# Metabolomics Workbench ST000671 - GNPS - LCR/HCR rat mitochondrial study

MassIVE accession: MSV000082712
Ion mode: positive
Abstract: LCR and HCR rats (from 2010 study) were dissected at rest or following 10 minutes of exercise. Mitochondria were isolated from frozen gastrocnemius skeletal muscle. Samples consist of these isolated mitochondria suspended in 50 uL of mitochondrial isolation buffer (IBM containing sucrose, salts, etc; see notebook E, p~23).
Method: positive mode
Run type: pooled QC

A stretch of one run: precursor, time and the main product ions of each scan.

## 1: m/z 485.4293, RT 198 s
100.1147 [321]
172.9873 [43]
485.4336 [999]

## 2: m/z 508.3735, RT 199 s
88.0770 [40]
88.1126 [376]
118.1261 [11]
508.3762 [999]

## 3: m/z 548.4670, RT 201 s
88.1138 [46]
251.1976 [637]
273.1671 [60]
279.2271 [529]
477.4157 [107]
488.2352 [81]
513.3412 [221]
513.4435 [276]
531.4318 [702]
531.4504 [702]
548.4694 [999]

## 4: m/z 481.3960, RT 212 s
59.0589 [68]
88.1099 [207]
89.1156 [83]
257.0034 [212]
327.2840 [53]
338.9725 [108]
481.3953 [999]

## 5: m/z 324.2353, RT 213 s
88.1178 [62]
112.0768 [175]
146.0644 [160]
223.1035 [49]
282.1865 [83]
324.2364 [999]

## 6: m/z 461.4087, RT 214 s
123.1152 [46]
319.2117 [12]
340.9408 [38]
340.9773 [102]
388.3275 [27]
461.4117 [999]

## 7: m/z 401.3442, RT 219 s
88.0737 [10]
88.1125 [70]
161.1312 [14]
220.8957 [32]
236.9409 [116]
236.9783 [116]
280.9204 [108]
296.8837 [55]
296.9584 [250]
338.9765 [158]
340.9556 [99]
340.9921 [40]
341.0833 [59]
341.1029 [59]
365.3188 [41]
383.3372 [126]
401.3387 [999]

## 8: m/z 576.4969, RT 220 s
123.1179 [23]
159.1166 [27]
186.1611 [48]
223.1692 [79]
279.2319 [353]
291.2347 [36]
305.2505 [49]
489.2639 [47]
523.4537 [65]
541.4541 [98]
541.4761 [90]
558.4511 [50]
559.3871 [83]
559.4641 [967]
576.4937 [999]

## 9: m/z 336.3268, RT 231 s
109.0979 [69]
149.1375 [54]
150.0179 [108]
177.1613 [59]
319.2957 [354]
336.3293 [999]

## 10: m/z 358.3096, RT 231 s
165.0664 [48]
229.0440 [43]
256.9713 [45]
341.0951 [999]
341.1188 [87]
358.3052 [191]

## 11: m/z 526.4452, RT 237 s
88.1124 [261]
100.1192 [63]
526.4376 [999]

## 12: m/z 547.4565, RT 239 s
292.2029 [130]
530.4291 [999]
547.4518 [348]
